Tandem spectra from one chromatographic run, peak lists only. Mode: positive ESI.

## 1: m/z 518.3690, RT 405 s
mass/charge & rel_int \\
74.0106 & 3 \\
86.0996 & 4 \\
105.0723 & 5 \\
130.0547 & 4 \\
130.0643 & 2 \\
137.0733 & 48 \\
138.9526 & 6 \\
141.0721 & 4 \\
144.0179 & 4 \\
151.0385 & 4 \\
185.1717 & 3 \\
215.1098 & 2 \\
219.0492 & 3 \\
248.1159 & 2 \\
251.8609 & 2 \\
267.1150 & 5 \\
377.2601 & 3 \\
395.9413 & 3 \\
404.2807 & 4 \\
501.3389 & 2 \\
501.3687 & 2 \\
518.3708 & 100 \\

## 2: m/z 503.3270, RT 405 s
mass/charge & rel_int \\
131.0491 & 4 \\
183.1168 & 8 \\
189.0426 & 2 \\
197.1373 & 3 \\
198.1903 & 2 \\
291.1836 & 2 \\
295.1714 & 4 \\
332.0547 & 2 \\
334.1405 & 4 \\
358.1775 & 3 \\
380.2600 & 3 \\
416.0672 & 3 \\
441.3298 & 4 \\
443.3165 & 3 \\
459.3264 & 100 \\
460.1096 & 3 \\
460.3307 & 22 \\
461.3487 & 6 \\
462.3014 & 5 \\
463.2752 & 3 \\
478.4725 & 6 \\
503.3274 & 48 \\

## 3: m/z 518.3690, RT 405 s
mass/charge & rel_int \\
85.0339 & 4 \\
87.0290 & 4 \\
105.0809 & 5 \\
109.0965 & 5 \\
110.0240 & 3 \\
137.0733 & 56 \\
144.0122 & 6 \\
147.0560 & 6 \\
152.0346 & 4 \\
185.1713 & 3 \\
187.0714 & 3 \\
208.2100 & 3 \\
219.0481 & 5 \\
220.0530 & 4 \\
248.1024 & 11 \\
395.2342 & 3 \\
404.2839 & 5 \\
405.2463 & 12 \\
471.2886 & 5 \\
500.3580 & 10 \\
501.3523 & 8 \\
518.3690 & 100 \\

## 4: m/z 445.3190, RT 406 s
mass/charge & rel_int \\
93.0746 & 48 \\
95.0903 & 43 \\
105.0747 & 100 \\
107.0897 & 35 \\
117.0749 & 39 \\
131.0895 & 76 \\
133.1072 & 46 \\
143.0914 & 66 \\
145.1070 & 75 \\
159.1221 & 46 \\
169.1040 & 66 \\
171.1215 & 36 \\
181.1058 & 41 \\
183.1228 & 74 \\
185.1389 & 42 \\
195.1246 & 46 \\
197.1369 & 38 \\
198.1349 & 33 \\
199.1527 & 49 \\
209.1400 & 45 \\
235.1661 & 41 \\
247.1565 & 35 \\

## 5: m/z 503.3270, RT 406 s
mass/charge & rel_int \\
97.0726 & 2 \\
105.0743 & 2 \\
123.9941 & 3 \\
136.0679 & 3 \\
137.0552 & 5 \\
143.0924 & 7 \\
192.9985 & 4 \\
209.1374 & 2 \\
212.2489 & 3 \\
264.2797 & 3 \\
266.7912 & 3 \\
347.0968 & 3 \\
372.0872 & 2 \\
389.2513 & 2 \\
391.3347 & 3 \\
418.0431 & 3 \\
427.7918 & 6 \\
459.3355 & 100 \\
460.3388 & 27 \\
461.3503 & 5 \\
486.3184 & 5 \\
503.3286 & 21 \\

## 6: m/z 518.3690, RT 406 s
mass/charge & rel_int \\
86.0996 & 4 \\
130.0599 & 3 \\
137.0752 & 58 \\
142.0907 & 2 \\
144.0173 & 3 \\
166.0565 & 3 \\
169.1130 & 2 \\
215.1433 & 2 \\
219.0510 & 6 \\
220.0423 & 3 \\
225.1828 & 2 \\
227.1702 & 7 \\
312.1051 & 4 \\
325.1785 & 3 \\
361.2366 & 3 \\
367.9166 & 2 \\
421.3289 & 2 \\
442.1837 & 2 \\
443.0739 & 2 \\
475.3321 & 4 \\
500.3529 & 2 \\
518.3711 & 100 \\

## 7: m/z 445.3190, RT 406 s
mass/charge & rel_int \\
79.0563 & 54 \\
91.0583 & 63 \\
93.0744 & 41 \\
105.0727 & 75 \\
107.0907 & 38 \\
119.0875 & 36 \\
129.0734 & 43 \\
131.0890 & 50 \\
133.1060 & 48 \\
141.0722 & 34 \\
143.0884 & 94 \\
145.1073 & 100 \\
155.0897 & 48 \\
157.1053 & 39 \\
159.1196 & 53 \\
171.1231 & 41 \\
183.1266 & 34 \\
185.1377 & 49 \\
195.1232 & 40 \\
207.1232 & 43 \\
223.1554 & 40 \\
262.1842 & 39 \\

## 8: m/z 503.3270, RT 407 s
mass/charge & rel_int \\
131.0819 & 2 \\
147.1212 & 2 \\
187.1700 & 2 \\
195.1219 & 3 \\
201.1278 & 4 \\
204.0556 & 5 \\
254.1397 & 4 \\
329.2281 & 2 \\
336.9653 & 5 \\
365.0549 & 3 \\
368.1340 & 2 \\
389.2648 & 5 \\
441.3270 & 6 \\
459.3343 & 100 \\
459.5030 & 3 \\
460.1589 & 3 \\
460.3323 & 31 \\
461.3484 & 8 \\
464.0165 & 3 \\
485.0717 & 2 \\
485.3046 & 8 \\
503.3216 & 17 \\

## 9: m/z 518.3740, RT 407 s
mass/charge & rel_int \\
81.0772 & 3 \\
84.0463 & 6 \\
86.0898 & 5 \\
86.0998 & 5 \\
102.0598 & 5 \\
137.0740 & 74 \\
138.1470 & 3 \\
144.0091 & 10 \\
146.0120 & 3 \\
151.1603 & 3 \\
199.1893 & 4 \\
205.0916 & 5 \\
215.1134 & 4 \\
219.0367 & 4 \\
245.1928 & 6 \\
246.2009 & 4 \\
267.2417 & 4 \\
409.2468 & 6 \\
457.3243 & 4 \\
475.3351 & 4 \\
500.3564 & 4 \\
518.3779 & 100 \\

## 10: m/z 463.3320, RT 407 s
mass/charge & rel_int \\
79.0578 & 39 \\
91.0579 & 78 \\
93.0729 & 72 \\
95.0900 & 73 \\
105.0734 & 100 \\
107.0884 & 85 \\
117.0759 & 52 \\
119.0910 & 70 \\
128.0631 & 45 \\
131.0903 & 70 \\
133.1063 & 48 \\
141.0773 & 35 \\
142.0789 & 41 \\
143.0906 & 60 \\
145.1064 & 100 \\
155.0879 & 38 \\
157.1047 & 87 \\
160.1189 & 50 \\
171.1210 & 46 \\
183.1214 & 60 \\
197.1400 & 66 \\
211.1577 & 62 \\

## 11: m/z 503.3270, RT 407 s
mass/charge & rel_int \\
96.0788 & 6 \\
105.0797 & 9 \\
135.0826 & 5 \\
156.0994 & 9 \\
167.0902 & 6 \\
181.1456 & 6 \\
211.1498 & 5 \\
282.2019 & 11 \\
304.0114 & 7 \\
356.9294 & 5 \\
369.1414 & 7 \\
395.2988 & 9 \\
417.2799 & 5 \\
418.0622 & 6 \\
441.3177 & 6 \\
459.3356 & 100 \\
460.3383 & 63 \\
461.2925 & 34 \\
461.3306 & 11 \\
466.0376 & 9 \\
484.0619 & 9 \\
503.3234 & 12 \\

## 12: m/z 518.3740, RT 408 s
mass/charge & rel_int \\
76.0442 & 4 \\
81.0742 & 4 \\
94.0669 & 7 \\
131.0881 & 3 \\
137.0718 & 36 \\
183.0690 & 4 \\
183.1120 & 4 \\
187.1653 & 3 \\
219.0473 & 5 \\
227.0079 & 3 \\
241.2115 & 3 \\
324.2015 & 5 \\
332.2263 & 3 \\
376.2739 & 3 \\
400.1073 & 3 \\
421.3094 & 3 \\
456.3687 & 5 \\
473.0919 & 3 \\
475.3276 & 5 \\
476.3477 & 4 \\
500.3782 & 5 \\
518.3689 & 100 \\

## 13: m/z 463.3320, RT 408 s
mass/charge & rel_int \\
91.0600 & 68 \\
93.0728 & 100 \\
95.0896 & 48 \\
105.0731 & 68 \\
107.0885 & 46 \\
119.0902 & 77 \\
131.0916 & 68 \\
143.0885 & 74 \\
145.1055 & 73 \\
155.0920 & 43 \\
169.1065 & 51 \\
171.1236 & 48 \\
173.1350 & 39 \\
181.1080 & 35 \\
183.1238 & 76 \\
185.1381 & 55 \\
195.1237 & 35 \\
199.1540 & 33 \\
209.1363 & 33 \\
210.1387 & 32 \\
211.1552 & 39 \\
222.1467 & 33 \\

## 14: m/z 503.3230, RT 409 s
mass/charge & rel_int \\
79.0542 & 7 \\
86.0946 & 12 \\
138.9921 & 5 \\
147.0910 & 8 \\
183.1296 & 5 \\
187.1145 & 6 \\
222.9551 & 5 \\
362.0909 & 8 \\
368.1337 & 9 \\
369.1376 & 7 \\
370.1315 & 8 \\
391.2359 & 5 \\
407.7921 & 7 \\
421.2242 & 5 \\
422.1058 & 20 \\
441.3218 & 18 \\
441.3722 & 4 \\
459.3373 & 100 \\
460.3381 & 15 \\
460.3679 & 10 \\
461.3414 & 17 \\
503.3235 & 42 \\

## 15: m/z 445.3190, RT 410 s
mass/charge & rel_int \\
81.0744 & 34 \\
91.0579 & 71 \\
93.0733 & 46 \\
105.0734 & 45 \\
117.0778 & 29 \\
119.0900 & 41 \\
121.1015 & 24 \\
129.0749 & 34 \\
131.0904 & 36 \\
133.1050 & 24 \\
143.0915 & 60 \\
145.1059 & 100 \\
159.1212 & 59 \\
169.1070 & 35 \\
171.1212 & 33 \\
180.0974 & 28 \\
181.1064 & 39 \\
183.1191 & 47 \\
185.1391 & 34 \\
195.1202 & 35 \\
209.1415 & 29 \\
247.1614 & 24 \\

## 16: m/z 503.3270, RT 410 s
mass/charge & rel_int \\
129.0768 & 2 \\
368.1446 & 2 \\
369.1356 & 3 \\
441.3224 & 6 \\
442.3374 & 4 \\
459.3362 & 100 \\
460.3419 & 27 \\
461.3349 & 7 \\
503.3239 & 22 \\

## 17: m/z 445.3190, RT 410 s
mass/charge & rel_int \\
91.0594 & 44 \\
93.0723 & 52 \\
95.0910 & 32 \\
105.0725 & 100 \\
107.0900 & 34 \\
117.0753 & 35 \\
131.0907 & 59 \\
133.1061 & 37 \\
143.0904 & 51 \\
145.1061 & 47 \\
155.0888 & 41 \\
159.1190 & 78 \\
169.1064 & 48 \\
171.1212 & 56 \\
181.1067 & 45 \\
183.1239 & 57 \\
185.1403 & 36 \\
195.1211 & 67 \\
197.1396 & 51 \\
207.1239 & 37 \\
209.1376 & 41 \\
211.1538 & 32 \\

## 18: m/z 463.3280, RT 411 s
mass/charge & rel_int \\
91.0583 & 65 \\
93.0741 & 34 \\
95.0900 & 43 \\
105.0741 & 100 \\
107.0884 & 25 \\
117.0742 & 30 \\
119.0896 & 76 \\
121.1051 & 33 \\
131.0894 & 36 \\
133.1064 & 44 \\
143.0902 & 44 \\
145.1074 & 66 \\
155.0914 & 30 \\
157.1025 & 33 \\
159.1208 & 63 \\
169.1061 & 40 \\
171.1225 & 46 \\
183.1235 & 55 \\
185.1388 & 35 \\
195.1220 & 31 \\
197.1401 & 50 \\
223.1557 & 27 \\

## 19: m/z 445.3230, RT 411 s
mass/charge & rel_int \\
91.0575 & 64 \\
93.0736 & 63 \\
95.0932 & 34 \\
105.0738 & 100 \\
117.0732 & 40 \\
119.0890 & 94 \\
129.0741 & 44 \\
131.0910 & 43 \\
133.1036 & 68 \\
143.0906 & 57 \\
145.1055 & 83 \\
155.0904 & 51 \\
157.1046 & 69 \\
159.1221 & 38 \\
169.1040 & 34 \\
171.1233 & 60 \\
183.1216 & 58 \\
185.1394 & 46 \\
195.1202 & 35 \\
197.1355 & 33 \\
209.1389 & 50 \\
221.1384 & 48 \\

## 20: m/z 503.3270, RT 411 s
mass/charge & rel_int \\
389.2484 & 3 \\
441.3157 & 6 \\
459.3357 & 100 \\
460.3388 & 30 \\
461.3399 & 5 \\
503.3199 & 16 \\

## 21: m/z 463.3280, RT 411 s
mass/charge & rel_int \\
91.0575 & 93 \\
93.0734 & 80 \\
95.0894 & 48 \\
105.0740 & 99 \\
107.0893 & 80 \\
117.0740 & 34 \\
119.0898 & 57 \\
129.0755 & 37 \\
131.0906 & 80 \\
133.1053 & 53 \\
143.0901 & 51 \\
145.1067 & 100 \\
155.0910 & 48 \\
157.1051 & 51 \\
159.1218 & 85 \\
169.1060 & 55 \\
171.1220 & 57 \\
181.1070 & 39 \\
183.1220 & 32 \\
185.1382 & 51 \\
195.1240 & 47 \\
197.1384 & 49 \\

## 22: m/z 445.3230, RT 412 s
mass/charge & rel_int \\
91.0582 & 64 \\
93.0726 & 49 \\
95.0871 & 42 \\
105.0750 & 62 \\
107.0896 & 65 \\
119.0901 & 42 \\
121.1062 & 33 \\
131.0899 & 100 \\
133.1042 & 64 \\
143.0905 & 37 \\
145.1057 & 81 \\
157.1065 & 40 \\
159.1210 & 44 \\
169.1069 & 36 \\
171.1231 & 54 \\
181.1058 & 41 \\
183.1226 & 40 \\
195.1232 & 42 \\
197.1395 & 42 \\
209.1387 & 32 \\
221.1388 & 33 \\
235.1532 & 34 \\

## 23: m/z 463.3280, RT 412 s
mass/charge & rel_int \\
81.0726 & 32 \\
91.0579 & 80 \\
93.0725 & 65 \\
95.0890 & 42 \\
105.0738 & 100 \\
107.0889 & 37 \\
119.0896 & 61 \\
131.0898 & 56 \\
133.1065 & 56 \\
142.0825 & 32 \\
143.0893 & 61 \\
145.1066 & 93 \\
155.0902 & 33 \\
157.1069 & 49 \\
159.1228 & 48 \\
169.1060 & 41 \\
171.1199 & 34 \\
181.1058 & 39 \\
183.1245 & 63 \\
185.1383 & 49 \\
195.1235 & 52 \\
197.1395 & 40 \\

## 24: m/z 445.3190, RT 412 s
mass/charge & rel_int \\
91.0571 & 40 \\
93.0734 & 69 \\
95.0899 & 42 \\
105.0738 & 100 \\
107.0903 & 44 \\
117.0752 & 45 \\
119.0892 & 72 \\
128.0657 & 36 \\
129.0742 & 40 \\
131.0898 & 55 \\
133.1056 & 46 \\
143.0896 & 69 \\
145.1062 & 80 \\
157.1073 & 53 \\
159.1217 & 39 \\
167.0886 & 33 \\
169.1071 & 75 \\
180.0988 & 39 \\
183.1223 & 51 \\
185.1372 & 36 \\
209.1398 & 73 \\
221.1388 & 38 \\

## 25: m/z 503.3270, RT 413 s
mass/charge & rel_int \\
389.2549 & 9 \\
441.3301 & 6 \\
459.3356 & 100 \\
460.3403 & 29 \\
461.3487 & 4 \\
503.3256 & 31 \\

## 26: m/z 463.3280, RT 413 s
mass/charge & rel_int \\
91.0587 & 63 \\
93.0737 & 60 \\
95.0881 & 50 \\
105.0737 & 95 \\
107.0894 & 47 \\
117.0716 & 37 \\
119.0894 & 57 \\
121.1062 & 44 \\
131.0898 & 41 \\
133.1063 & 47 \\
143.0900 & 49 \\
145.1061 & 100 \\
155.0912 & 30 \\
157.1063 & 33 \\
159.1219 & 38 \\
169.1052 & 38 \\
171.1227 & 40 \\
183.1237 & 45 \\
185.1373 & 35 \\
197.1366 & 32 \\
209.1385 & 42 \\
235.1530 & 26 \\

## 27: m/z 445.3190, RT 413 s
mass/charge & rel_int \\
91.0574 & 61 \\
93.0756 & 48 \\
95.0915 & 50 \\
105.0733 & 83 \\
117.0743 & 40 \\
119.0893 & 71 \\
131.0895 & 82 \\
133.1061 & 40 \\
143.0913 & 70 \\
145.1071 & 100 \\
147.1190 & 44 \\
155.0906 & 41 \\
157.1081 & 60 \\
159.1227 & 50 \\
169.1025 & 48 \\
171.1228 & 45 \\
183.1209 & 67 \\
185.1398 & 39 \\
195.1215 & 72 \\
197.1379 & 74 \\
222.1453 & 40 \\
237.1703 & 46 \\

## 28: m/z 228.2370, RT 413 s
mass/charge & rel_int \\
55.0577 & 7 \\
72.0482 & 26 \\
73.0476 & 6 \\
81.0909 & 5 \\
83.0903 & 33 \\
84.0505 & 5 \\
88.0739 & 5 \\
95.0929 & 12 \\
100.0795 & 19 \\
100.1084 & 5 \\
101.0854 & 5 \\
102.0962 & 30 \\
116.1162 & 6 \\
119.0952 & 6 \\
130.1263 & 27 \\
132.0903 & 8 \\
133.0721 & 5 \\
141.0786 & 5 \\
144.1436 & 8 \\
154.0722 & 6 \\
215.0867 & 17 \\
228.2391 & 100 \\

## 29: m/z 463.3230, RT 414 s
mass/charge & rel_int \\
91.0582 & 93 \\
93.0749 & 67 \\
95.0901 & 61 \\
105.0736 & 79 \\
107.0895 & 47 \\
117.0728 & 36 \\
119.0903 & 82 \\
129.0752 & 36 \\
131.0888 & 48 \\
133.1062 & 51 \\
143.0914 & 63 \\
145.1069 & 100 \\
155.0907 & 29 \\
157.1064 & 28 \\
159.1235 & 57 \\
169.1061 & 57 \\
171.1239 & 43 \\
183.1223 & 47 \\
185.1397 & 35 \\
195.1235 & 35 \\
197.1378 & 37 \\
209.1380 & 36 \\

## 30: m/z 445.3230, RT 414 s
mass/charge & rel_int \\
91.0579 & 70 \\
93.0741 & 76 \\
95.0896 & 32 \\
105.0729 & 92 \\
107.0895 & 63 \\
119.0910 & 87 \\
131.0901 & 77 \\
143.0889 & 69 \\
145.1063 & 100 \\
157.1036 & 48 \\
159.1221 & 61 \\
169.1069 & 43 \\
171.1226 & 78 \\
181.1081 & 55 \\
183.1228 & 72 \\
185.1425 & 36 \\
195.1246 & 77 \\
197.1396 & 42 \\
209.1393 & 52 \\
211.1563 & 30 \\
223.1541 & 52 \\
261.1683 & 39 \\
